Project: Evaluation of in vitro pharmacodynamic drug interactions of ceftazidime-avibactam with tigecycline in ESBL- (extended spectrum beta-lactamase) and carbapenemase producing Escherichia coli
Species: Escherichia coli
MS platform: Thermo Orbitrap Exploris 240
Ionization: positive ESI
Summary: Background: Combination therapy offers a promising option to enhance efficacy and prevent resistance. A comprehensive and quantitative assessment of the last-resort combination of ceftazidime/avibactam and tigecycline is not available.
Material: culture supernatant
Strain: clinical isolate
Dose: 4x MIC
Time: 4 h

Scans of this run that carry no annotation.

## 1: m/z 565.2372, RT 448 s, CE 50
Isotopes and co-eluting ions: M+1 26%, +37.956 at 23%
[71.090,263]
[77.984,268]
[354.165,277]
[565.238,999]

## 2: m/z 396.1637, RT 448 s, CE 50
[51.496,208]
[83.502,166]
[206.856,155]
[228.418,999]

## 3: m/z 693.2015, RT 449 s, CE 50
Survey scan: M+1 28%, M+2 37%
[79.214,111]
[85.153,113]
[89.457,117]
[228.400,742]
[228.432,999]
[241.468,127]
[322.056,220]
[366.082,676]

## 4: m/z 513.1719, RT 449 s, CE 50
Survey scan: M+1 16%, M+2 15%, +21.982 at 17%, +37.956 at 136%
[79.857,81]
[228.417,999]
[295.046,133]
[440.181,79]
[449.183,92]

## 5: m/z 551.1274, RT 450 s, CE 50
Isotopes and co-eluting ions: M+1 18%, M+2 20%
[102.941,11]
[172.985,12]
[193.997,85]
[251.020,63]
[295.011,17]
[295.046,999]

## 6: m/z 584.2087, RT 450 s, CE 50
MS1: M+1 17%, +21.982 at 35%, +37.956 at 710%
[66.100,321]
[70.065,405]
[102.126,282]
[110.111,284]
[228.428,999]
[389.507,278]

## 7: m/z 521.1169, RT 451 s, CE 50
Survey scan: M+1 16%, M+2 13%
[94.439,129]
[121.825,118]
[135.315,139]
[228.396,341]
[228.428,999]
[265.035,311]
[295.044,274]
[383.068,128]

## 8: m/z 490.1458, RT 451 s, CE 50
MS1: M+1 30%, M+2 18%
[96.866,135]
[125.848,129]
[245.730,134]
[490.144,999]

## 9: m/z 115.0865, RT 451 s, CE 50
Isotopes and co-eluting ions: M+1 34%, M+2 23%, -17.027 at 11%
[64.992,12]
[70.065,999]
[97.076,20]
[105.098,13]
[115.087,51]

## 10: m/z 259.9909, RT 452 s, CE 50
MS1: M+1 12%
[84.044,954]
[84.081,354]
[85.048,999]
[244.964,365]

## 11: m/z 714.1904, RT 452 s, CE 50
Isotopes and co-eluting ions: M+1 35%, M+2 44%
[104.676,190]
[228.417,999]
[243.917,195]
[339.038,159]
[458.105,904]

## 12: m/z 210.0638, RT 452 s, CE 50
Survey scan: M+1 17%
[66.075,907]
[67.671,922]
[95.124,935]
[161.903,999]
[173.483,921]

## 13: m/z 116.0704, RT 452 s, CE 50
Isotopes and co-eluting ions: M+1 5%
[70.065,999]
[116.070,200]

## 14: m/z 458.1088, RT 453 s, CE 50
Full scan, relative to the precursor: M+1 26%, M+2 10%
[70.065,456]
[227.956,418]
[243.918,999]
[414.085,470]
[458.111,694]

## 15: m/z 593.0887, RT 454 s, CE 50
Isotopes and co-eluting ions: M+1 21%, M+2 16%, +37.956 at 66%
[102.264,90]
[192.122,98]
[228.417,999]

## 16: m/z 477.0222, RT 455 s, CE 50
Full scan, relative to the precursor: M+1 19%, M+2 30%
[63.962,676]
[216.755,899]
[257.992,999]
[306.281,761]
[385.187,754]

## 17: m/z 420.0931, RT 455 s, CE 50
[73.136,828]
[104.408,755]
[126.058,917]
[163.199,830]
[228.428,891]
[315.687,999]

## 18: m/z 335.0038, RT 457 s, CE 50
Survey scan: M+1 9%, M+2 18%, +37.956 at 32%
[57.126,251]
[63.058,235]
[106.178,238]
[147.335,232]
[150.742,256]
[196.189,278]
[228.418,999]

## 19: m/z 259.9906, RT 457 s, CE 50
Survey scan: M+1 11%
[84.081,999]
[86.097,466]
[132.068,357]
[157.101,318]
[183.041,354]
[201.103,905]

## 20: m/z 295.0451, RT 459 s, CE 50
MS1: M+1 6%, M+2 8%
[86.095,161]
[120.081,999]
[136.076,161]
[198.952,159]
[251.080,145]

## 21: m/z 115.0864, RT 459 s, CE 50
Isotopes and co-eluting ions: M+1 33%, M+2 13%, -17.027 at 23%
[70.065,999]
[83.383,14]
[85.348,14]
[93.701,14]
[97.076,20]
[115.087,60]

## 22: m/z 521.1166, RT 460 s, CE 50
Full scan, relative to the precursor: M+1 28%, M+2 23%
[102.116,607]
[265.037,999]
[295.045,822]
[349.831,533]

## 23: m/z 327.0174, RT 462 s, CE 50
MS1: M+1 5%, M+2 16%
[51.639,217]
[70.065,521]
[168.802,205]
[169.555,217]
[191.341,214]
[225.971,296]
[228.413,999]

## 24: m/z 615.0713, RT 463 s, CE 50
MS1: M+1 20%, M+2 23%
[74.792,337]
[113.635,339]
[228.426,946]
[327.018,999]

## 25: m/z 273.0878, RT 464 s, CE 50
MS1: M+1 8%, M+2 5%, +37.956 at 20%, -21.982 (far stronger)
[54.023,570]
[70.065,725]
[72.081,664]
[84.081,999]
[273.085,512]

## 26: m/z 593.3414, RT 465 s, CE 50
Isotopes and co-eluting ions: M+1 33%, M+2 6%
[68.761,107]
[69.709,123]
[73.491,125]
[76.556,115]
[140.905,117]
[228.401,920]
[228.433,999]
[593.347,502]

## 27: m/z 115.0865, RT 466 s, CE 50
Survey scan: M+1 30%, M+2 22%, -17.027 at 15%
[46.487,16]
[70.065,999]
[74.732,16]
[94.669,20]
[113.015,17]
[115.087,70]

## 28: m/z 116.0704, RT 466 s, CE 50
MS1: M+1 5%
[70.065,999]
[116.070,205]

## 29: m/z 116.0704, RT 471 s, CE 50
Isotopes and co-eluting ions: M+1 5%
[70.065,999]
[116.071,197]

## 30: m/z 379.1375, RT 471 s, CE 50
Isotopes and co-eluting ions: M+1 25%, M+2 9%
[70.065,328]
[75.812,358]
[90.702,317]
[107.096,326]
[137.331,309]
[166.553,404]
[228.404,999]
[364.553,377]
[379.141,529]

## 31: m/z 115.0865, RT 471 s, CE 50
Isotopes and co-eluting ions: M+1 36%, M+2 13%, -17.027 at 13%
[42.693,19]
[54.314,16]
[62.095,15]
[70.065,999]
[94.791,16]
[115.087,67]

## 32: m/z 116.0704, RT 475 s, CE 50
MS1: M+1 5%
[70.065,999]
[116.070,205]

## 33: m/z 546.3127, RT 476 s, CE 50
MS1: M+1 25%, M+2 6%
[70.065,510]
[73.689,171]
[75.708,178]
[86.097,195]
[173.615,181]
[228.411,999]

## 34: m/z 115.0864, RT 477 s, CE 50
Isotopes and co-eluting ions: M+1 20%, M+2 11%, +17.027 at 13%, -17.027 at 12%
[55.054,25]
[70.065,999]
[97.076,25]
[115.087,66]

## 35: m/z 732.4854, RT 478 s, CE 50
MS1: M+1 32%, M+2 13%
[114.483,473]
[156.191,459]
[210.417,497]
[228.405,999]
[228.430,895]
[521.498,464]
[618.568,511]

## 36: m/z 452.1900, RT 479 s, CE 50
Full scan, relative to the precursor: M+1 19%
[67.046,406]
[70.065,999]
[132.015,491]
[283.245,487]
[320.700,485]

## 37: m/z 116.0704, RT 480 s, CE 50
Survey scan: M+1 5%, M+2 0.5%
[70.065,999]
[116.070,204]

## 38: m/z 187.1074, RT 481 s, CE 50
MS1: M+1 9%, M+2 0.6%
[70.065,999]
[187.107,37]

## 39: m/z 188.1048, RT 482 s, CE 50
[70.065,999]
[71.068,833]
[118.065,14]
[146.059,10]

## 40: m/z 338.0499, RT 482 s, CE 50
[84.364,264]
[94.424,256]
[103.421,244]
[144.564,245]
[228.375,217]
[228.425,999]

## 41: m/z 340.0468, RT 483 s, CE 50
[57.144,118]
[82.066,110]
[86.633,115]
[95.698,100]
[120.957,117]
[181.132,120]
[184.403,131]
[228.418,999]

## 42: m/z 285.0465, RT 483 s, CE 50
[94.662,75]
[95.531,64]
[104.422,63]
[155.862,67]
[197.173,65]
[225.892,61]
[228.405,999]
[228.437,409]

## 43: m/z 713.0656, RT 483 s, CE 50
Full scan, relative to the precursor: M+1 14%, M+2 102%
[138.952,49]
[228.424,999]
[244.660,63]
[332.435,49]
[400.329,47]

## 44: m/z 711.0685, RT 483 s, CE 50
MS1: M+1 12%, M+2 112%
[77.635,110]
[106.518,128]
[113.640,116]
[157.286,112]
[228.411,999]
[565.800,126]

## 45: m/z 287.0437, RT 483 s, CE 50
[55.215,111]
[101.869,100]
[223.646,113]
[228.411,999]
[238.261,107]
[284.797,123]

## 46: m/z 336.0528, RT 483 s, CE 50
[56.049,714]
[74.060,999]
[130.149,422]
[135.999,378]
[186.979,396]

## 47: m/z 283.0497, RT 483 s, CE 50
[57.327,247]
[60.558,342]
[69.438,342]
[73.925,280]
[85.630,289]
[228.417,999]

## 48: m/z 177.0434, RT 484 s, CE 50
[41.855,976]
[53.045,999]
[58.662,972]
[59.932,956]
[94.389,871]
[127.336,901]
[153.255,985]

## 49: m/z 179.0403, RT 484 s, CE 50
[54.133,901]
[63.938,999]
[69.272,962]
[169.023,934]

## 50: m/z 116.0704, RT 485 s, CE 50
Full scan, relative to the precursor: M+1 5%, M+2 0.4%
[70.065,999]
[116.070,223]

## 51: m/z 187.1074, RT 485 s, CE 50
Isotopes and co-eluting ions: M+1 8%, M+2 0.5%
[70.065,999]
[187.107,36]

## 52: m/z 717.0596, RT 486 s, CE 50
[79.900,811]
[114.887,999]
[142.987,832]
[282.980,863]
[393.452,939]

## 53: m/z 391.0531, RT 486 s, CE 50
[105.622,306]
[120.149,350]
[137.885,323]
[217.547,321]
[228.404,999]
[228.461,399]

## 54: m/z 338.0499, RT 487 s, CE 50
[53.102,404]
[54.069,383]
[62.082,418]
[93.940,409]
[108.678,421]
[120.811,378]
[163.284,374]
[198.700,390]
[221.709,339]
[228.407,999]

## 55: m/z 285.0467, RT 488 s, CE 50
[148.639,91]
[201.646,91]
[228.423,999]

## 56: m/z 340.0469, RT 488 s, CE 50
[102.954,541]
[110.072,999]
[121.029,515]
[181.135,540]

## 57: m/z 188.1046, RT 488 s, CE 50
[70.065,999]
[71.068,840]
[146.060,15]

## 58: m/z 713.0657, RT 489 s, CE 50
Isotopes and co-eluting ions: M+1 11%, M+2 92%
[98.684,421]
[228.416,999]
[255.634,454]
[338.102,397]

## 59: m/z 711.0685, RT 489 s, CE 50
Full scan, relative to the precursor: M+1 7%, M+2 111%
[77.092,138]
[94.429,140]
[133.434,132]
[228.418,999]
[263.573,108]
[697.738,140]

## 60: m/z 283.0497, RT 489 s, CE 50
[58.586,184]
[89.003,184]
[114.437,189]
[193.493,203]
[215.974,214]
[228.418,999]
